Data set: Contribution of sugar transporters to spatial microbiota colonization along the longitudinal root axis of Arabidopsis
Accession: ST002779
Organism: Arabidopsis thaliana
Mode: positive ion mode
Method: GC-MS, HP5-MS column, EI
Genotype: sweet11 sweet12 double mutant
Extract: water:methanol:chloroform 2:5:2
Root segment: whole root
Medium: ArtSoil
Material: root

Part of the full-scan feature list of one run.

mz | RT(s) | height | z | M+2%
302.1 | 876 | 4.4e3 | - | -
199.0 | 876 | 3.3e3 | - | -
114.0 | 876 | 3.2e3 | - | -
198.0 | 876 | 2.9e3 | - | -
170.1 | 876 | 1.9e3 | - | -
291.0 | 876 | 1.7e3 | - | -
273.0 | 876 | 1.6e3 | - | -
277.1 | 876 | 5.7e3 | - | -
160.0 | 876 | 2.8e3 | - | -
227.0 | 876 | 1.6e3 | - | -
364.2 | 877 | 3.6e3 | - | -
278.1 | 877 | 1.9e3 | - | -
163.0 | 877 | 1.7e3 | - | -
93.0 | 877 | 1.6e3 | - | -
97.1 | 878 | 1.4e4 | 1 | -
96.1 | 878 | 1.1e4 | - | -
83.1 | 878 | 1.1e4 | - | -
82.1 | 878 | 1.0e4 | - | -
110.0 | 878 | 8.6e3 | - | -
111.1 | 878 | 3.8e3 | - | -
166.1 | 878 | 2.6e3 | - | -
124.1 | 878 | 3.0e3 | - | -
68.1 | 878 | 1.6e3 | - | -
403.2 | 878 | 3.3e3 | - | -
428.2 | 878 | 1.1e4 | 1 | 24
404.1 | 878 | 1.7e3 | - | -
504.2 | 879 | 1.9e3 | - | -
503.2 | 879 | 3.3e3 | - | -
160.0 | 879 | 2.5e3 | - | -
299.1 | 880 | 1.8e3 | - | -
295.1 | 882 | 9.2e3 | 1 | 15
236.1 | 885 | 2.7e3 | - | -
258.1 | 885 | 2.1e3 | - | -
139.0 | 885 | 1.7e3 | - | -
115.0 | 885 | 9.6e3 | - | -
132.0 | 885 | 9.1e3 | - | -
99.0 | 885 | 5.6e3 | - | -
88.1 | 885 | 5.4e3 | - | -
259.1 | 885 | 5.1e3 | - | -
170.0 | 885 | 4.2e3 | - | -
141.0 | 885 | 4.1e3 | - | -
67.0 | 885 | 3.6e3 | - | -
198.0 | 885 | 3.0e3 | - | -
350.1 | 885 | 2.4e3 | - | -
328.1 | 885 | 2.3e3 | - | -
210.1 | 885 | 1.5e4 | 1 | 13
102.1 | 885 | 1.4e4 | - | -
366.2 | 885 | 1.4e4 | 1 | 10
186.1 | 885 | 1.4e4 | - | -
172.1 | 885 | 1.3e4 | - | -
145.0 | 885 | 1.3e4 | - | -
215.1 | 885 | 1.2e4 | - | -
83.0 | 885 | 1.2e4 | - | -
464.2 | 885 | 1.1e4 | 1 | -
116.0 | 885 | 1.1e4 | - | -
202.1 | 885 | 1.0e4 | - | -
128.1 | 885 | 1.0e4 | - | -
247.1 | 885 | 1.0e4 | - | -
279.1 | 885 | 9.6e3 | 1 | -
245.1 | 885 | 9.1e3 | - | -
256.1 | 885 | 8.7e3 | - | -
268.1 | 885 | 8.2e3 | - | -
333.1 | 885 | 8.1e3 | - | -
358.1 | 885 | 7.5e3 | - | -
169.0 | 885 | 6.9e3 | - | -
345.1 | 885 | 6.4e3 | - | -
113.0 | 885 | 6.3e3 | - | -
82.0 | 885 | 5.6e3 | - | -
188.0 | 885 | 5.3e3 | - | -
214.1 | 885 | 5.3e3 | - | -
200.0 | 885 | 5.2e3 | - | -
240.0 | 885 | 5.2e3 | - | -
86.0 | 885 | 4.8e3 | - | -
151.0 | 885 | 4.6e3 | - | -
209.1 | 885 | 4.5e3 | - | -
336.1 | 885 | 4.4e3 | 1 | 23
346.1 | 885 | 4.3e3 | - | -
248.1 | 885 | 4.3e3 | - | -
84.0 | 885 | 4.0e3 | - | -
261.1 | 885 | 4.0e3 | - | -
257.1 | 885 | 3.8e3 | - | -
168.0 | 885 | 3.8e3 | - | -
389.2 | 885 | 3.7e3 | - | -
271.1 | 885 | 3.5e3 | - | -
316.1 | 885 | 3.4e3 | - | -
286.1 | 885 | 3.3e3 | - | -
432.2 | 885 | 3.1e3 | - | -
342.1 | 885 | 3.0e3 | - | -
112.0 | 885 | 2.9e3 | - | -
254.1 | 885 | 2.7e3 | - | -
241.1 | 885 | 2.6e3 | - | -
152.0 | 885 | 2.6e3 | - | -
434.2 | 885 | 2.5e3 | - | -
393.1 | 885 | 2.4e3 | - | -
360.1 | 885 | 2.4e3 | - | -
185.0 | 885 | 2.4e3 | - | -
379.1 | 885 | 2.1e3 | 1 | -
392.1 | 885 | 2.1e3 | - | -
182.0 | 885 | 1.9e3 | - | -
68.0 | 885 | 1.8e3 | - | -
315.1 | 885 | 1.7e3 | - | -
381.1 | 885 | 1.7e3 | 1 | 19
351.1 | 885 | 1.6e3 | - | -
348.1 | 885 | 1.6e3 | - | -
255.0 | 885 | 1.5e3 | - | -
343.1 | 885 | 1.5e4 | - | -
466.3 | 885 | 1.2e4 | 1 | 22
142.0 | 885 | 1.2e4 | - | -
243.1 | 885 | 1.1e4 | - | -
344.1 | 885 | 1.1e4 | - | -
332.1 | 885 | 1.0e4 | - | -
302.1 | 885 | 9.6e3 | - | -
265.1 | 885 | 8.4e3 | - | -
270.1 | 885 | 7.9e3 | - | -
235.1 | 885 | 7.5e3 | - | -
331.1 | 885 | 7.0e3 | - | -
390.2 | 885 | 6.5e3 | 1 | -
242.1 | 885 | 6.4e3 | - | -
260.1 | 885 | 6.1e3 | - | -
228.1 | 885 | 6.0e3 | - | -
187.1 | 885 | 5.5e3 | - | -
144.0 | 885 | 5.4e3 | - | -
87.0 | 885 | 5.4e3 | - | -
304.1 | 885 | 5.3e3 | - | -
330.1 | 885 | 5.0e3 | - | -
448.2 | 885 | 4.9e3 | - | -
334.1 | 885 | 4.8e3 | - | -
70.0 | 885 | 4.3e3 | - | -
85.0 | 885 | 4.1e3 | - | -
290.1 | 885 | 3.9e3 | - | -
554.3 | 885 | 3.9e3 | 1 | 30
303.1 | 885 | 3.8e3 | - | -
359.1 | 885 | 3.4e3 | - | -
61.0 | 885 | 3.3e3 | - | -
433.2 | 885 | 3.2e3 | - | -
196.0 | 885 | 2.8e3 | - | -
111.0 | 885 | 2.8e3 | - | -
449.2 | 885 | 2.6e3 | - | -
480.3 | 885 | 2.5e3 | 1 | 22
180.0 | 885 | 2.5e3 | - | -
420.2 | 885 | 2.4e3 | - | -
140.0 | 885 | 2.3e3 | - | -
81.0 | 885 | 2.1e3 | - | -
98.0 | 885 | 2.1e3 | - | -
347.1 | 885 | 2.1e3 | - | -
237.0 | 885 | 2.0e3 | - | -
288.1 | 885 | 1.9e3 | - | -
450.2 | 885 | 1.8e3 | 1 | -
253.0 | 885 | 1.6e3 | - | -
314.1 | 885 | 1.5e3 | - | -
71.1 | 885 | 3.5e3 | - | -
422.2 | 885 | 2.7e3 | 1 | 21
249.0 | 885 | 2.2e3 | - | -
272.0 | 885 | 2.1e3 | - | -
335.1 | 885 | 1.8e3 | - | -
523.3 | 885 | 1.7e3 | - | -
266.1 | 887 | 2.5e3 | - | -
128.0 | 888 | 1.2e4 | - | -
200.1 | 888 | 7.2e3 | - | -
228.1 | 888 | 5.9e3 | - | -
146.1 | 888 | 4.2e3 | - | -
434.2 | 888 | 3.9e3 | - | -
140.0 | 888 | 3.6e3 | - | -
330.1 | 888 | 2.4e3 | - | -
435.2 | 888 | 2.2e3 | - | -
329.1 | 888 | 4.2e3 | - | -
214.1 | 888 | 3.3e3 | - | -
419.3 | 888 | 1.6e3 | - | -
188.1 | 889 | 7.9e3 | - | -
112.0 | 889 | 2.1e3 | - | -
403.1 | 889 | 1.9e3 | - | -
258.0 | 889 | 1.7e3 | - | -
429.2 | 889 | 1.6e3 | - | -
256.0 | 889 | 1.5e3 | - | -
518.3 | 889 | 4.6e3 | 1 | 30
273.1 | 889 | 2.9e3 | - | -
428.2 | 889 | 2.9e3 | - | -
155.1 | 889 | 5.0e3 | - | -
254.1 | 889 | 6.6e3 | - | -
303.1 | 889 | 3.2e3 | - | -
255.1 | 889 | 2.2e3 | - | -
299.2 | 893 | 8.4e3 | - | -
132.0 | 893 | 4.9e3 | - | -
145.0 | 893 | 3.1e3 | - | -
232.1 | 894 | 2.9e3 | - | -
210.1 | 894 | 2.1e3 | - | -
293.1 | 894 | 4.0e3 | 1 | 23
116.0 | 894 | 3.1e3 | - | -
324.1 | 894 | 2.1e3 | - | -
114.0 | 894 | 2.0e3 | - | -
191.0 | 894 | 1.2e4 | 1 | -
72.1 | 894 | 5.9e3 | - | -
246.1 | 894 | 2.8e3 | - | -
128.0 | 894 | 2.1e3 | - | -
270.0 | 894 | 2.0e3 | - | -
228.0 | 894 | 1.9e3 | - | -
332.1 | 894 | 1.9e3 | - | -
259.1 | 894 | 1.8e3 | - | -
88.0 | 894 | 1.7e3 | - | -
307.1 | 894 | 1.5e4 | 1 | 18
89.0 | 894 | 1.4e4 | 1 | -
277.1 | 894 | 1.2e4 | - | -
201.1 | 894 | 1.1e4 | - | -
230.1 | 894 | 8.6e3 | - | -
100.0 | 894 | 6.7e3 | - | -
190.0 | 894 | 6.5e3 | - | -
221.0 | 894 | 6.4e3 | - | -
177.0 | 894 | 5.3e3 | - | -
143.0 | 894 | 4.9e3 | - | -
214.0 | 894 | 4.7e3 | - | -
203.0 | 894 | 4.7e3 | - | -
278.1 | 894 | 4.2e3 | - | -
175.0 | 894 | 4.1e3 | 1 | -
376.2 | 894 | 4.1e3 | 1 | 18
173.0 | 894 | 3.4e3 | - | -
300.1 | 894 | 3.4e3 | 1 | -
135.0 | 894 | 3.4e3 | - | -
243.1 | 894 | 3.2e3 | - | -
245.0 | 894 | 3.2e3 | - | -
244.1 | 894 | 3.0e3 | - | -
169.0 | 894 | 3.0e3 | - | -
216.1 | 894 | 2.7e3 | - | -
365.2 | 894 | 2.5e3 | 1 | 16
188.1 | 894 | 2.5e3 | - | -
302.1 | 894 | 2.3e3 | - | -
279.1 | 894 | 2.2e3 | - | -
215.0 | 894 | 2.2e3 | - | -
344.1 | 894 | 2.0e3 | - | -
262.0 | 894 | 2.0e3 | - | -
142.0 | 894 | 1.9e3 | - | -
222.0 | 894 | 1.9e3 | - | -
347.1 | 894 | 1.9e3 | - | -
304.1 | 894 | 1.9e3 | - | -
342.1 | 894 | 1.6e3 | - | -
374.1 | 894 | 1.5e3 | - | -
291.1 | 895 | 1.3e4 | 1 | -
305.1 | 895 | 1.0e4 | - | -
235.1 | 895 | 8.2e3 | 1 | 12
163.0 | 895 | 6.6e3 | - | -
231.1 | 895 | 6.5e3 | - | -
234.1 | 895 | 5.5e3 | - | -
101.0 | 895 | 4.9e3 | - | -
306.1 | 895 | 4.4e3 | - | -
274.1 | 895 | 4.1e3 | - | -
186.0 | 895 | 4.0e3 | - | -
172.0 | 895 | 3.8e3 | - | -
102.1 | 895 | 3.3e3 | - | -
337.1 | 895 | 3.0e3 | 1 | 20
83.0 | 895 | 3.0e3 | - | -
247.1 | 895 | 2.7e3 | - | -
242.0 | 895 | 2.5e3 | - | -
273.1 | 895 | 2.5e3 | - | -
269.1 | 895 | 2.2e3 | - | -
275.1 | 895 | 2.2e3 | - | -
96.0 | 895 | 2.1e3 | - | -
187.0 | 895 | 1.6e3 | - | -
113.0 | 895 | 1.7e3 | - | -
178.0 | 895 | 1.6e3 | - | -
268.1 | 896 | 6.3e3 | - | -
328.1 | 896 | 2.2e3 | - | -
202.0 | 896 | 4.8e3 | - | -
224.1 | 896 | 2.5e3 | 1 | -
281.1 | 897 | 3.6e3 | - | -
355.1 | 897 | 1.7e3 | - | -
280.1 | 897 | 1.1e4 | - | -
179.0 | 897 | 5.6e3 | - | -
382.1 | 897 | 2.0e3 | 1 | 25
265.0 | 897 | 1.6e3 | - | -
354.2 | 897 | 2.8e3 | - | -
180.0 | 897 | 1.5e3 | - | -
245.1 | 898 | 2.1e3 | - | -
299.2 | 898 | 2.8e3 | 1 | -
244.0 | 901 | 4.5e3 | - | -
205.1 | 901 | 9.8e3 | 1 | -
307.1 | 901 | 2.0e3 | 1 | -
319.1 | 901 | 8.6e3 | - | -
217.1 | 901 | 7.5e3 | - | -
320.1 | 901 | 3.2e3 | - | -
268.1 | 901 | 3.5e3 | 1 | -
374.1 | 904 | 1.4e4 | 1 | 17
188.0 | 904 | 2.1e3 | - | -
160.0 | 904 | 2.1e3 | - | -
334.1 | 905 | 2.3e3 | - | -
333.1 | 905 | 5.6e3 | - | -
332.1 | 906 | 9.8e3 | - | -
205.1 | 906 | 4.9e3 | - | -
359.0 | 906 | 1.6e3 | - | -
401.0 | 908 | 2.4e3 | 1 | 28
208.0 | 908 | 2.1e3 | - | -
475.0 | 908 | 1.7e3 | 1 | -
209.0 | 908 | 1.5e3 | - | -
221.1 | 908 | 1.5e4 | 1 | 14
355.1 | 908 | 9.9e3 | 1 | 28
504.1 | 908 | 5.6e3 | - | -
326.9 | 908 | 2.6e3 | 1 | 28
416.0 | 908 | 2.3e3 | - | -
398.9 | 908 | 1.6e3 | - | -
429.1 | 908 | 1.1e4 | 1 | 29
503.2 | 908 | 9.7e3 | - | -
341.0 | 908 | 9.1e3 | 1 | 21
415.0 | 908 | 4.8e3 | - | -
505.1 | 908 | 4.3e3 | 1 | -
295.0 | 908 | 2.8e3 | - | -
266.9 | 908 | 2.7e3 | 1 | -
461.0 | 908 | 2.2e3 | 1 | 29
324.9 | 908 | 1.8e3 | 1 | -
265.0 | 908 | 1.5e3 | - | -
169.0 | 910 | 2.0e3 | - | -
362.1 | 910 | 1.5e3 | - | -
361.2 | 910 | 3.7e3 | - | -
332.1 | 910 | 1.6e3 | - | -
217.1 | 910 | 1.1e4 | 1 | 16
129.0 | 910 | 3.4e3 | - | -
246.0 | 917 | 1.9e3 | - | -
292.1 | 919 | 2.7e3 | 1 | 23
319.1 | 919 | 2.8e3 | 1 | 24
333.1 | 920 | 2.2e3 | - | -
129.0 | 920 | 6.0e3 | - | -
189.0 | 920 | 6.0e3 | - | -
305.1 | 920 | 2.8e3 | 1 | 29
157.0 | 920 | 2.2e3 | - | -
332.1 | 920 | 2.0e3 | - | -
169.0 | 920 | 1.9e3 | - | -
190.0 | 920 | 1.6e3 | - | -
435.2 | 920 | 1.5e3 | 1 | 29
361.1 | 920 | 4.3e3 | 1 | 19
221.0 | 920 | 3.4e3 | - | -
243.0 | 920 | 2.4e3 | - | -
203.1 | 920 | 1.9e3 | - | -
271.0 | 920 | 1.6e3 | - | -
231.0 | 920 | 2.3e3 | - | -
291.1 | 923 | 2.5e3 | - | -
293.2 | 926 | 7.7e3 | 1 | 12
211.0 | 928 | 3.1e3 | 1 | -
243.0 | 928 | 2.1e3 | - | -
340.0 | 928 | 1.6e3 | - | -
201.1 | 928 | 1.9e3 | - | -
230.0 | 931 | 2.2e3 | - | -
161.0 | 931 | 3.1e3 | 1 | -
117.0 | 932 | 1.3e4 | 1 | -
116.0 | 932 | 6.3e3 | - | -
361.2 | 932 | 6.5e3 | 1 | 20
128.0 | 932 | 1.8e3 | - | -
156.0 | 932 | 2.0e3 | - | -
247.0 | 932 | 1.6e3 | - | -
286.2 | 932 | 4.4e3 | 1 | -
102.0 | 933 | 2.1e3 | - | -
103.0 | 933 | 1.1e4 | 1 | -
306.1 | 933 | 6.0e3 | - | -
129.0 | 933 | 5.6e3 | - | -
157.0 | 933 | 4.1e3 | - | -
435.2 | 933 | 3.4e3 | 1 | -
143.0 | 933 | 3.3e3 | - | -
190.0 | 933 | 2.1e3 | - | -
291.1 | 933 | 2.0e3 | - | -
333.1 | 933 | 1.4e4 | 1 | 17
189.0 | 933 | 7.6e3 | - | -
307.1 | 933 | 5.7e3 | 1 | 14
204.1 | 933 | 5.6e3 | - | -
277.1 | 933 | 5.6e3 | 1 | 23
359.1 | 933 | 5.0e3 | 1 | -
433.2 | 933 | 4.9e3 | 1 | -
191.0 | 933 | 4.4e3 | - | -
331.1 | 933 | 3.6e3 | - | -
229.0 | 933 | 3.3e3 | - | -
245.0 | 933 | 2.2e3 | - | -
220.0 | 933 | 1.8e3 | - | -
231.0 | 933 | 1.8e3 | - | -
345.1 | 933 | 2.1e3 | 1 | -
281.0 | 935 | 9.5e3 | 1 | -
369.1 | 935 | 6.4e3 | - | -
341.0 | 935 | 2.2e3 | 1 | -
295.1 | 935 | 1.4e4 | 1 | 23
207.0 | 935 | 1.1e4 | 1 | -
355.0 | 935 | 3.4e3 | 1 | 28
370.1 | 935 | 2.9e3 | - | -
266.9 | 935 | 2.3e3 | - | -
265.0 | 936 | 1.6e3 | - | -
140.0 | 936 | 4.5e3 | - | -
80.0 | 938 | 2.2e3 | - | -
70.1 | 938 | 8.5e3 | - | -
93.0 | 938 | 6.5e3 | - | -
101.0 | 938 | 6.2e3 | - | -
86.0 | 938 | 4.5e3 | - | -
123.1 | 938 | 4.2e3 | - | -
110.0 | 938 | 3.3e3 | - | -
209.1 | 938 | 2.7e3 | - | -
72.1 | 938 | 1.5e4 | - | -
257.2 | 938 | 1.5e4 | 1 | 13
111.1 | 938 | 1.4e4 | - | -
61.0 | 938 | 1.3e4 | 1 | 11
84.1 | 938 | 1.3e4 | - | -
71.1 | 938 | 1.3e4 | - | -
105.0 | 938 | 1.3e4 | - | -
89.0 | 938 | 1.1e4 | - | -
109.1 | 938 | 1.0e4 | - | -
227.1 | 938 | 1.0e4 | 1 | -
85.1 | 938 | 9.8e3 | - | -
99.1 | 938 | 9.6e3 | - | -
173.1 | 938 | 8.6e3 | - | -
